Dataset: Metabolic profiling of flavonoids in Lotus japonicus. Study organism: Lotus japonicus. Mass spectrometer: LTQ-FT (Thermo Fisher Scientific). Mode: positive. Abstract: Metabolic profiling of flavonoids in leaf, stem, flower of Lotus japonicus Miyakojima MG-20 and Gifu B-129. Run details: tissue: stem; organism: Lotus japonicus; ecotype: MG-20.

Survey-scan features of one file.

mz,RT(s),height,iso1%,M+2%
909.1627,2237,9.1e3,33,-
643.3698,2238,1.3e4,90,-
624.1922,2241,1.2e4,45,-
304.6407,2241,8.5e3,-,-
699.2644,2241,8.0e3,42,-
1109.3333,2242,7.6e3,45,-
240.4124,2246,2.9e4,37,-
518.2134,2246,2.5e4,35,-
738.2365,2246,1.5e4,39,-
777.1899,2246,1.4e4,43,-
400.6074,2246,1.1e4,-,-
381.1137,2246,1.0e4,-,-
765.1979,2246,8.6e3,-,-
819.9863,2246,8.2e3,-,-
294.5973,2246,8.1e3,-,-
240.4108,2247,2.7e4,40,-
252.0894,2247,2.3e4,35,-
749.2125,2247,1.3e4,96,-
801.1351,2247,1.2e4,40,46
240.4098,2248,1.8e4,51,-
252.0910,2249,2.2e4,45,-
378.6337,2249,1.8e4,33,-
899.3119,2249,1.7e4,44,-
747.2566,2249,1.5e4,73,-
294.5960,2249,8.6e3,33,-
651.2588,2249,8.2e3,-,-
887.3125,2249,8.2e3,-,-
311.1277,2249,7.6e3,-,-
380.6138,2250,3.1e4,36,-
758.2176,2250,2.4e4,77,-
804.1573,2250,2.4e4,-,-
1347.5175,2250,2.3e4,95,47
691.2234,2250,2.2e4,42,-
361.1157,2250,2.1e4,40,-
589.1794,2250,1.9e4,32,-
681.2769,2250,1.7e4,-,-
380.6095,2250,1.5e4,73,-
541.1705,2250,1.5e4,-,-
1165.3750,2250,1.3e4,45,-
1195.3855,2250,1.2e4,86,-
